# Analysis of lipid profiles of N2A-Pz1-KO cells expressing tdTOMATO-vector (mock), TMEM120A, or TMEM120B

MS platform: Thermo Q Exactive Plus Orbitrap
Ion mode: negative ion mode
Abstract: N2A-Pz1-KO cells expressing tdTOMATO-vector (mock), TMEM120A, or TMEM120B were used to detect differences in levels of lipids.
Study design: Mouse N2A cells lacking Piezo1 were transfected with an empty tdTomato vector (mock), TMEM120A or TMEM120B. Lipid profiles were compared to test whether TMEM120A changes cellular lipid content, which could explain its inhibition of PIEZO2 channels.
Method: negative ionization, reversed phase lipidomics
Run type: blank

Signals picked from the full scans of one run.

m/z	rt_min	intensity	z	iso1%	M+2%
698.0271	22.12	3.3e4	-	-	-
655.0357	22.12	2.4e4	-	-	-
430.9689	22.13	7.7e4	-	-	-
457.9880	22.13	5.7e4	-	-	-
601.1521	22.13	4.8e4	1	37	-
583.2451	22.13	2.9e4	-	-	-
275.0400	22.13	2.6e4	-	-	-
451.0464	22.13	1.9e4	-	-	-
493.8663	22.13	1.8e4	-	-	-
758.9846	22.14	4.3e4	-	-	-
239.0953	22.14	2.8e4	-	-	-
514.9688	22.14	2.6e4	-	-	-
345.2815	22.14	2.4e4	-	-	-
571.0259	22.14	2.4e4	-	-	-
683.1567	22.14	2.2e4	-	-	-
600.0352	22.14	2.0e4	-	-	-
610.9880	22.15	4.8e4	-	-	-
621.9943	22.15	4.5e4	-	-	-
851.0166	22.15	3.5e4	-	-	-
350.9629	22.15	3.1e4	-	-	-
213.0135	22.15	2.5e4	-	-	-
835.0140	22.15	2.1e4	-	-	-
839.0734	22.15	1.7e4	-	-	-
266.9629	22.16	4.9e4	-	-	-
859.0606	22.16	4.5e4	-	-	-
453.0554	22.16	3.3e4	-	-	-
800.0184	22.16	3.2e4	-	-	-
317.2503	22.16	2.8e4	-	-	-
597.0251	22.16	2.8e4	-	-	-
555.0102	22.16	2.8e4	-	-	-
289.9981	22.16	2.2e4	-	-	-
665.2479	22.16	2.1e4	-	-	-
202.9396	22.16	1.7e4	-	-	-
681.0370	22.16	7.5e4	1	26	-
676.9799	22.16	7.3e4	-	-	-
718.0142	22.16	7.1e4	-	-	-
763.0410	22.16	6.6e4	-	-	-
845.0454	22.16	5.2e4	-	-	-
662.9625	22.16	2.9e4	-	-	-
927.0466	22.16	2.1e4	-	-	-
537.9975	22.16	1.9e4	-	-	-
515.0218	22.17	3.2e4	-	-	-
226.0576	22.17	3.1e4	-	-	-
609.9951	22.17	2.7e4	-	-	-
486.9727	22.17	2.6e4	-	-	-
786.0025	22.17	2.4e4	-	-	-
493.3523	22.17	2.2e4	-	-	-
568.9758	22.17	2.2e4	-	-	-
203.9409	22.17	2.0e4	-	-	-
590.9881	22.17	2.0e4	-	-	-
343.9945	22.18	4.7e4	-	-	-
512.0347	22.18	3.8e4	-	-	-
257.2397	22.18	3.4e4	-	-	-
937.0057	22.18	3.1e4	-	-	-
429.0538	22.18	3.1e4	-	-	-
882.0226	22.18	2.8e4	-	-	-
430.3405	22.18	2.7e4	-	-	-
539.0209	22.18	2.7e4	-	-	-
373.1865	22.18	2.3e4	-	-	-
416.0220	22.18	2.1e4	-	-	-
233.1031	22.18	1.9e4	-	-	-
1004.9939	22.18	1.9e4	-	-	-
450.0450	22.19	7.8e4	-	-	-
512.9718	22.19	7.1e4	-	-	-
266.0257	22.19	5.6e4	-	-	-
246.0383	22.19	4.0e4	-	-	-
213.0153	22.19	3.7e4	-	-	-
398.9817	22.19	3.5e4	-	-	-
941.0647	22.19	2.9e4	-	-	-
691.9989	22.19	2.8e4	-	-	-
596.9718	22.19	2.6e4	-	-	-
646.9928	22.19	2.3e4	-	-	-
431.3368	22.20	7.7e4	-	-	-
348.0287	22.20	7.2e4	-	-	-
840.9888	22.20	4.4e4	-	-	-
547.0183	22.20	3.9e4	-	-	-
432.9660	22.20	3.4e4	-	-	-
1043.0529	22.20	2.9e4	-	-	-
621.0247	22.20	2.6e4	-	-	-
494.9689	22.20	2.0e4	-	-	-
290.0293	22.20	2.0e4	-	-	-
201.9575	22.20	1.9e4	-	-	-
594.9750	22.21	6.7e4	-	-	-
289.0493	22.21	5.1e4	-	-	-
460.9586	22.21	4.5e4	-	-	-
922.9897	22.21	4.2e4	-	-	-
378.9555	22.21	3.9e4	-	-	-
455.9947	22.21	3.2e4	-	-	-
672.9907	22.21	2.6e4	-	-	-
737.0398	22.21	2.3e4	-	-	-
478.9845	22.21	2.2e4	-	-	-
535.0580	22.21	2.2e4	-	-	-
579.0046	22.22	7.5e4	-	-	-
565.1361	22.22	5.1e4	-	-	-
383.0126	22.22	4.6e4	-	-	-
692.9924	22.22	3.8e4	-	-	-
405.9743	22.22	3.7e4	-	-	-
229.0307	22.22	3.3e4	-	-	-
594.0377	22.22	3.2e4	-	-	-
296.9525	22.22	3.2e4	-	-	-
473.0070	22.22	3.1e4	-	-	-
567.0271	22.22	2.8e4	-	-	-
620.9781	22.22	2.4e4	-	-	-
221.0044	22.22	2.4e4	-	-	-
774.9963	22.22	2.3e4	-	-	-
857.0011	22.22	2.2e4	-	-	-
345.0153	22.22	2.1e4	-	-	-
225.0267	22.22	1.7e4	-	-	-
227.0540	22.22	7.4e4	-	-	-
430.0319	22.22	6.5e4	-	-	-
855.0046	22.22	6.2e4	-	-	-
769.0125	22.22	6.1e4	-	-	-
433.0188	22.22	5.7e4	-	-	-
465.0157	22.22	4.6e4	-	-	-
825.0156	22.22	4.5e4	-	-	-
449.0325	22.22	4.3e4	-	-	-
1029.0376	22.22	3.8e4	-	-	-
314.9786	22.22	3.5e4	-	-	-
344.9789	22.22	3.5e4	-	-	-
569.9805	22.22	3.3e4	-	-	-
500.9767	22.22	3.2e4	-	-	-
624.9650	22.22	3.0e4	-	-	-
793.0301	22.22	2.9e4	-	-	-
207.0462	22.22	2.9e4	-	-	-
498.0190	22.22	2.7e4	-	-	-
235.0063	22.22	2.7e4	-	-	-
423.1118	22.22	2.6e4	-	-	-
635.9974	22.22	2.5e4	-	-	-
222.9140	22.22	2.0e4	-	-	-
486.0061	22.23	8.1e4	-	-	-
743.0113	22.23	5.6e4	-	-	-
210.0383	22.23	5.4e4	-	-	-
371.0522	22.23	3.7e4	-	-	-
489.0225	22.23	3.7e4	-	-	-
322.9814	22.23	3.4e4	-	-	-
629.0218	22.23	3.3e4	-	-	-
402.1332	22.23	3.0e4	-	-	-
252.0101	22.23	2.6e4	-	-	-
711.0258	22.23	2.4e4	-	-	-
676.0422	22.23	2.1e4	-	-	-
400.9771	22.23	1.9e4	-	-	-
369.9972	22.24	8.1e4	-	-	-
693.0452	22.24	7.7e4	1	37	-
306.9811	22.24	6.5e4	-	-	-
661.0075	22.24	6.0e4	-	-	-
448.0368	22.24	5.9e4	-	-	-
947.0362	22.24	5.3e4	-	-	-
487.9772	22.24	3.8e4	-	-	-
483.2615	22.24	3.5e4	-	-	-
480.9846	22.24	3.2e4	-	-	-
977.0256	22.24	3.1e4	-	-	-
484.1361	22.24	3.0e4	-	-	-
404.9845	22.24	2.9e4	-	-	-
651.9836	22.24	2.8e4	-	-	-
933.0184	22.24	2.7e4	-	-	-
499.0396	22.24	2.3e4	-	-	-
497.0014	22.25	6.7e4	-	-	-
269.0129	22.25	6.0e4	-	-	-
799.0015	22.25	5.7e4	-	-	-
730.0502	22.25	4.1e4	-	-	-
582.9800	22.25	3.9e4	-	-	-
281.9819	22.25	3.5e4	-	-	-
881.0060	22.25	3.5e4	-	-	-
542.9616	22.25	3.3e4	-	-	-
774.9693	22.25	3.3e4	-	-	-
281.0989	22.25	3.1e4	-	-	-
679.0297	22.25	2.6e4	-	-	-
228.0344	22.25	2.4e4	-	-	-
1003.0388	22.25	1.9e4	-	-	-
220.9906	22.26	6.9e4	-	-	-
342.0779	22.26	6.7e4	-	-	-
407.0195	22.26	4.0e4	-	-	-
417.0366	22.26	3.3e4	-	-	-
212.9472	22.26	3.1e4	-	-	-
483.0010	22.26	2.9e4	-	-	-
416.0161	22.26	2.8e4	-	-	-
706.9694	22.26	2.8e4	-	-	-
828.9910	22.26	2.5e4	-	-	-
308.0306	22.26	2.1e4	-	-	-
211.0643	22.26	2.1e4	-	-	-
648.0462	22.27	6.3e4	-	-	-
895.0214	22.27	5.4e4	-	-	-
418.9739	22.27	4.9e4	-	-	-
335.0335	22.27	4.2e4	-	-	-
424.0811	22.27	3.8e4	-	-	-
746.9865	22.27	3.6e4	-	-	-
200.9610	22.27	3.2e4	-	-	-
812.0541	22.27	3.0e4	-	-	-
334.0131	22.27	3.0e4	-	-	-
212.0904	22.27	3.0e4	-	-	-
233.0817	22.27	2.9e4	-	-	-
429.0142	22.27	2.5e4	-	-	-
571.0259	22.27	2.5e4	-	-	-
274.0544	22.27	2.4e4	-	-	-
465.0078	22.27	2.1e4	-	-	-
268.9325	22.27	2.0e4	-	-	-
304.8553	22.27	2.0e4	-	-	-
761.0338	22.27	1.9e4	-	-	-
257.9474	22.27	1.9e4	-	-	-
213.0381	22.27	1.7e4	-	-	-
